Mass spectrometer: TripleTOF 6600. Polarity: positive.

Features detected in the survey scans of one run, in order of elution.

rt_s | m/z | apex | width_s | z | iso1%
334 | 335.185 | 3.7e3 | 3 | 3 | 48
334 | 521.246 | 3.3e3 | 4 | 2 | 54
334 | 513.262 | 3.3e3 | 3 | 2 | 62
334 | 399.257 | 2.3e3 | 7 | - | -
334 | 343.172 | 2.1e3 | 3 | 3 | 42
334 | 529.229 | 1.9e3 | 3 | 2 | 43
334 | 342.508 | 1.7e3 | 3 | 3 | 70
334 | 1003.534 | 1.5e3 | 3 | 1 | 52
334 | 514.256 | 1.2e3 | 3 | 2 | 47
334 | 773.375 | 1.2e3 | 3 | - | -
334 | 387.191 | 1.2e3 | 4 | - | -
334 | 424.913 | 1.0e3 | 3 | - | -
335 | 418.721 | 9.8e3 | 4 | - | -
335 | 423.223 | 6.2e3 | 3 | 1 | 10
335 | 291.798 | 2.2e3 | 3 | - | -
335 | 431.205 | 2.1e3 | 5 | - | -
335 | 538.594 | 2.0e3 | 4 | - | -
335 | 466.189 | 1.9e3 | 4 | 1 | 29
335 | 450.195 | 1.7e3 | 4 | - | -
335 | 228.580 | 1.7e3 | 3 | - | -
335 | 422.200 | 1.4e3 | 4 | - | -
335 | 490.748 | 1.2e3 | 3 | 2 | 54
336 | 537.925 | 4.4e3 | 4 | - | -
336 | 426.217 | 3.5e3 | 4 | 2 | 40
336 | 387.245 | 2.8e3 | 3 | 2 | 39
336 | 393.207 | 2.4e3 | 3 | 1 | 23
336 | 424.756 | 1.8e3 | 3 | - | -
336 | 425.005 | 1.3e3 | 3 | - | -
336 | 499.617 | 1.0e3 | 3 | 3 | 80
336 | 371.825 | 6.3e3 | 3 | 3 | 61
336 | 377.149 | 2.7e3 | 3 | 3 | 57
336 | 528.213 | 2.2e3 | 4 | 2 | 58
336 | 359.175 | 1.9e3 | 3 | 3 | 56
336 | 549.249 | 1.6e3 | 3 | - | -
336 | 366.498 | 1.6e3 | 3 | 3 | 71
336 | 376.814 | 1.6e3 | 3 | - | -
336 | 367.163 | 1.6e3 | 3 | 3 | 46
336 | 557.233 | 1.4e3 | 3 | 2 | 60
336 | 1033.438 | 1.3e3 | 3 | 1 | 48
336 | 545.806 | 1.3e3 | 3 | 2 | 52
337 | 357.801 | 6.3e3 | 4 | 3 | 51
337 | 181.024 | 3.9e3 | 13 | - | -
337 | 363.127 | 2.9e3 | 4 | 3 | 53
337 | 536.198 | 2.4e3 | 4 | 2 | 47
337 | 183.022 | 1.7e3 | 13 | - | -
337 | 544.183 | 1.4e3 | 3 | 2 | 52
337 | 353.139 | 1.3e3 | 3 | - | -
338 | 462.730 | 3.5e3 | 5 | 2 | 52
338 | 319.792 | 1.7e3 | 14 | - | -
339 | 444.174 | 2.0e3 | 4 | 1 | 26
339 | 399.488 | 1.4e3 | 12 | 2 | 47
340 | 515.163 | 6.5e3 | 4 | 2 | 47
340 | 235.588 | 6.2e3 | 4 | 2 | 24
340 | 343.779 | 5.8e3 | 4 | 3 | 54
340 | 333.130 | 5.2e3 | 4 | 3 | 53
340 | 514.660 | 4.9e3 | 4 | - | -
340 | 479.199 | 4.2e3 | 4 | 2 | 50
340 | 462.183 | 3.6e3 | 4 | 2 | 36
340 | 228.133 | 3.1e3 | 4 | 1 | 16
340 | 333.794 | 3.1e3 | 4 | 3 | 52
340 | 216.615 | 2.9e3 | 4 | - | -
340 | 454.202 | 2.9e3 | 4 | 1 | 28
340 | 316.127 | 2.2e3 | 4 | 1 | 23
340 | 433.644 | 2.2e3 | 4 | 2 | 47
340 | 491.269 | 1.7e3 | 4 | 1 | 32
340 | 130.064 | 1.7e3 | 4 | - | -
340 | 526.151 | 1.6e3 | 4 | 2 | 54
340 | 319.992 | 1.4e3 | 12 | - | -
340 | 453.192 | 1.4e3 | 4 | - | -
340 | 351.103 | 1.4e3 | 4 | 3 | 60
340 | 518.166 | 1.3e3 | 4 | 2 | 65
340 | 997.379 | 1.3e3 | 4 | - | -
340 | 315.143 | 1.2e3 | 4 | - | -
340 | 523.211 | 1.2e3 | 4 | - | -
340 | 534.135 | 1.2e3 | 4 | 2 | 47
340 | 341.110 | 1.2e3 | 4 | - | -
341 | 810.321 | 4.9e3 | 4 | 1 | 35
341 | 480.205 | 4.5e3 | 4 | 1 | 25
341 | 429.202 | 3.8e3 | 4 | 1 | 33
341 | 464.211 | 3.1e3 | 4 | 1 | 29
341 | 436.216 | 2.8e3 | 5 | - | -
341 | 513.283 | 2.2e3 | 3 | 3 | 88
341 | 299.075 | 1.6e3 | 3 | - | -
341 | 218.612 | 1.5e3 | 5 | 2 | 28
341 | 399.738 | 1.5e3 | 13 | - | -
341 | 437.751 | 1.3e3 | 4 | - | -
341 | 510.184 | 1.2e3 | 4 | 2 | 54
341 | 430.875 | 1.1e3 | 6 | - | -
341 | 477.457 | 1.6e3 | 6 | - | -
341 | 372.208 | 1.4e3 | 4 | - | -
341 | 477.859 | 1.4e3 | 8 | - | -
342 | 412.751 | 1.0e4 | 4 | 2 | 44
342 | 294.156 | 8.3e3 | 4 | 3 | 43
342 | 498.663 | 3.3e3 | 7 | - | -
342 | 623.076 | 3.1e3 | 7 | 2 | 40
342 | 472.284 | 3.0e3 | 4 | 1 | 23
342 | 672.400 | 2.8e3 | 4 | 1 | 31
342 | 527.251 | 2.8e3 | 3 | 3 | 88
342 | 498.863 | 2.6e3 | 7 | - | -
342 | 498.462 | 2.5e3 | 7 | - | -
